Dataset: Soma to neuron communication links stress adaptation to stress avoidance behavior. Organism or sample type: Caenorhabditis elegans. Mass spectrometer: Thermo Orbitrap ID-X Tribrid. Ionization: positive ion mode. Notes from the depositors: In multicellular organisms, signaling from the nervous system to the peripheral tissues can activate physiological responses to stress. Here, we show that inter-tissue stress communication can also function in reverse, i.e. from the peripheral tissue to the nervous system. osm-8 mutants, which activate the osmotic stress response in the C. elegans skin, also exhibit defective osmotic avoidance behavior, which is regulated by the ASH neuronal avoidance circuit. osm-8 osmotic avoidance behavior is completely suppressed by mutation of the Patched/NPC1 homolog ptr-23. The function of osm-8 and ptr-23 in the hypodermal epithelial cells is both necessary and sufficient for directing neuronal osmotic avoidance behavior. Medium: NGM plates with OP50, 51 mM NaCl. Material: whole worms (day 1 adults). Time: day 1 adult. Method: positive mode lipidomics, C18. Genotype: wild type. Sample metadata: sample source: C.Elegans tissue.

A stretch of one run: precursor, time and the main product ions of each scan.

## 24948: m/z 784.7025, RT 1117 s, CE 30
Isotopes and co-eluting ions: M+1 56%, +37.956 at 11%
113.0595 / 49
118.1228 / 51
136.8518 / 45
149.1314 / 39
184.0741 / 100
208.0965 / 37
282.2156 / 43

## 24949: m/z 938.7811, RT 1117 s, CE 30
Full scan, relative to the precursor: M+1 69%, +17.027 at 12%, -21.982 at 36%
117.9576 / 49
125.8379 / 52
135.0326 / 62
238.9202 / 55
601.5242 / 100

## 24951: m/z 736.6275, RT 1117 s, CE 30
86.9489 / 82
88.1120 / 97
95.0857 / 77
98.9749 / 82
99.0085 / 91
102.9726 / 80
106.9143 / 75
108.8857 / 79
122.8297 / 82
131.9167 / 83
136.9059 / 80
163.1908 / 100
181.8628 / 78
199.1707 / 83
226.1015 / 77
272.9931 / 75
293.8723 / 90
309.7135 / 90
317.0675 / 83
328.8276 / 80
357.7218 / 83
380.4687 / 80
387.8881 / 83
426.7805 / 78
431.0838 / 76
437.3069 / 82
437.5153 / 75
451.2772 / 87
479.3093 / 99
509.5164 / 88
550.1201 / 80
574.7561 / 100
639.5707 / 77
653.9841 / 90
675.7811 / 81
698.5026 / 81

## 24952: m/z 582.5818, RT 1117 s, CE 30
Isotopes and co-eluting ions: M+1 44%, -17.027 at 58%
72.9959 / 43
88.1120 / 100
102.1278 / 41
369.0137 / 46
558.1340 / 44

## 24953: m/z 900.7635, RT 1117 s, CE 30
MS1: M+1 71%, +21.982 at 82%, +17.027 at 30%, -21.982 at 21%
133.1010 / 55
424.7845 / 50
454.4293 / 49
561.4896 / 100
623.5048 / 56

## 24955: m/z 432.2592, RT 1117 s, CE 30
88.1120 / 100
194.2458 / 11
260.2148 / 12
276.8847 / 11
323.2798 / 12
364.8173 / 12

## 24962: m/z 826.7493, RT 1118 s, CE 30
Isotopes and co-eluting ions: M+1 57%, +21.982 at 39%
88.1120 / 100
95.0857 / 7
184.0738 / 9
250.2525 / 20

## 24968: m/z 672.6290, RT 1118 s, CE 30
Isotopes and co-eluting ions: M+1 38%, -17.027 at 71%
89.0596 / 100
95.0854 / 28
109.1016 / 33
123.0099 / 30
133.0862 / 67
177.1110 / 39

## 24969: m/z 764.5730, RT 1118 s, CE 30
88.1120 / 79
102.1275 / 100
338.0777 / 6
495.5291 / 6

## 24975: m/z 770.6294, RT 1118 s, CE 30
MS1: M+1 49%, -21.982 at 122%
88.1123 / 88
93.2256 / 81
107.9412 / 87
131.3223 / 95
165.6160 / 94
184.0730 / 100

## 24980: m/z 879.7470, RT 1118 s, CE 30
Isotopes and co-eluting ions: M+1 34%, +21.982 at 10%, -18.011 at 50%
95.0851 / 100
107.0862 / 65
109.1014 / 61
119.0857 / 64
149.1331 / 58
277.2149 / 68
312.0533 / 58
549.4946 / 89
738.6556 / 89

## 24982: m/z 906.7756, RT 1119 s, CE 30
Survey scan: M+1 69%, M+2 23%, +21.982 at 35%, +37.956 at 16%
109.1013 / 100
173.9846 / 53
184.0739 / 71
295.3145 / 53

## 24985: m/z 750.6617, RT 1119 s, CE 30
88.1119 / 100

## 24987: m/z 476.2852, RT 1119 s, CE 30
70.5987 / 57
82.3117 / 49
88.1121 / 100
102.1275 / 47
190.6977 / 49

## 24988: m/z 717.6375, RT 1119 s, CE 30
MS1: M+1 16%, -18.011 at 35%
133.0859 / 100
166.8021 / 72
250.1040 / 76
353.8163 / 76
419.1133 / 73
462.4971 / 75

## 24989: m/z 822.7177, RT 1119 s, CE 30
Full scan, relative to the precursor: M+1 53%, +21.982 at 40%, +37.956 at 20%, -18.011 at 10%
93.0701 / 49
95.0853 / 54
97.1012 / 38
102.1273 / 35
105.0702 / 30
107.0853 / 41
121.1017 / 35
131.0862 / 41
149.1328 / 37
184.0737 / 98
217.1955 / 29
317.2533 / 31
389.2563 / 34
440.2307 / 35
503.4095 / 74
517.8333 / 29
519.4404 / 100
589.5220 / 88

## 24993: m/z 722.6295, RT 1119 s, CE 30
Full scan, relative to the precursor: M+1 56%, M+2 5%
106.0259 / 100
106.5585 / 78
165.7316 / 85
176.4371 / 90
292.6159 / 94
355.1224 / 85

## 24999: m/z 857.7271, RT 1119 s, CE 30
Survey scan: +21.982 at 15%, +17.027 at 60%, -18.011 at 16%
184.0732 / 100
238.2526 / 17
250.2529 / 74
251.2571 / 33
282.2091 / 8
328.7043 / 9
618.1313 / 8
659.6472 / 20

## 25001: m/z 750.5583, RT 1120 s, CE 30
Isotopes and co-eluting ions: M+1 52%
81.0032 / 3
88.1120 / 100
175.1535 / 4
567.8379 / 3
735.2282 / 4

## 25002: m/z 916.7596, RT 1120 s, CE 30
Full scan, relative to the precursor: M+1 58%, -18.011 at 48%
109.1012 / 16
175.1477 / 16
181.8978 / 16
293.2113 / 100
589.5188 / 40

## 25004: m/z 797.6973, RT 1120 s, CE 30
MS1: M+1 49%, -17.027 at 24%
136.9599 / 46
184.0741 / 100
586.2686 / 42
749.2818 / 50

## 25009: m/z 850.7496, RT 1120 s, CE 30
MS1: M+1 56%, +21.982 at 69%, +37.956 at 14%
109.1012 / 62
166.9000 / 59
184.0727 / 100
561.4890 / 64
573.5014 / 95
575.5063 / 82
751.8108 / 65

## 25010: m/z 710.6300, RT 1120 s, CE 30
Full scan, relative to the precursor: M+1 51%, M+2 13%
79.9614 / 9
88.1119 / 100
243.4521 / 8
425.3546 / 11

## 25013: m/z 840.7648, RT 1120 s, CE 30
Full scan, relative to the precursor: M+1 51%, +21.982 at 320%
101.0817 / 44
102.1277 / 97
151.8233 / 51
154.0863 / 48
184.0733 / 52
211.8248 / 52
250.2541 / 100
251.2568 / 78
597.3592 / 53

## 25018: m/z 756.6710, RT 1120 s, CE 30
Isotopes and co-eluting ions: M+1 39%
95.0853 / 55
113.0598 / 66
121.1019 / 67
135.1167 / 51
184.0733 / 100
248.9272 / 49
264.1694 / 52
299.2361 / 55
339.0679 / 51
495.7907 / 57
541.4180 / 65
740.1375 / 56

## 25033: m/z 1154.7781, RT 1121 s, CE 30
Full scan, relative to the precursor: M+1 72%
120.0885 / 33
133.0652 / 100
134.8605 / 34
173.0497 / 29
286.9219 / 30
517.3602 / 63
544.0618 / 28
555.7198 / 30
620.3713 / 30
635.4330 / 63

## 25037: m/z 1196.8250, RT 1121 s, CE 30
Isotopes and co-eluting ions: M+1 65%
190.9261 / 89
215.2192 / 73
243.2419 / 85
277.0553 / 81
881.7265 / 90
934.2233 / 91
1148.1444 / 100

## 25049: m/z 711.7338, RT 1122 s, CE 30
88.1119 / 100
202.2039 / 18
250.2534 / 48
592.5322 / 22

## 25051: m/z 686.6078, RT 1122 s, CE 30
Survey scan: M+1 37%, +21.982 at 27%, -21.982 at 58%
85.9117 / 75
87.9460 / 69
88.1117 / 100
286.0420 / 79

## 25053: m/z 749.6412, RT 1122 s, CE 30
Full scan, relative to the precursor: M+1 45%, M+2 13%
85.9010 / 10
88.1119 / 100
611.5293 / 9
637.1378 / 9

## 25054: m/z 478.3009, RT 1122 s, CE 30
88.1119 / 100

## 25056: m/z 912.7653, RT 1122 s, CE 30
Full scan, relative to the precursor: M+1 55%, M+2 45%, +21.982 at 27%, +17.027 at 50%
114.6120 / 98
205.6711 / 89
358.4565 / 100
403.6217 / 97

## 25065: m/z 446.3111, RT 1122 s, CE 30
57.6451 / 15
59.0603 / 22
59.6306 / 14
74.3255 / 12
82.3126 / 14
88.1118 / 100
102.1277 / 23
116.3056 / 14
306.5863 / 15

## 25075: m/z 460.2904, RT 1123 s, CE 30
88.1121 / 91
102.1274 / 58
119.0854 / 100
135.0800 / 42
147.8540 / 27
159.0658 / 99
383.3166 / 59

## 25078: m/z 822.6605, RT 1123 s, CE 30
95.0854 / 79
121.1012 / 60
184.0727 / 100
406.7683 / 54
612.5546 / 59

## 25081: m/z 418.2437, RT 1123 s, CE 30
53.9676 / 29
57.9155 / 35
59.0601 / 30
74.0964 / 36
88.1120 / 100
301.2198 / 34

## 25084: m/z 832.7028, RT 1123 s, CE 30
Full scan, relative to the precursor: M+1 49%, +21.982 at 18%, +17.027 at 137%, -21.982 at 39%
184.0524 / 5
184.0732 / 100
185.0775 / 11

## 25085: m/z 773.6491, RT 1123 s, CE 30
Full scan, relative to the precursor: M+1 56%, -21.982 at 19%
184.0729 / 100
235.8999 / 20
474.7556 / 20
688.6189 / 27

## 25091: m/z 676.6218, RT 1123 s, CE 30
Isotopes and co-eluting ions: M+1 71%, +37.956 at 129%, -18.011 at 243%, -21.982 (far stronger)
88.1122 / 26
178.0083 / 12
184.0752 / 15
299.9700 / 12
329.6790 / 13
346.2315 / 12
676.6221 / 100

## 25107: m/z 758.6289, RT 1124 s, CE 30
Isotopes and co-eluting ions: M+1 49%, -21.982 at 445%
91.0543 / 64
95.0855 / 83
109.1013 / 58
131.1601 / 62
135.1174 / 62
175.9462 / 57
184.0739 / 100
370.2229 / 54
437.3640 / 73
617.5464 / 63
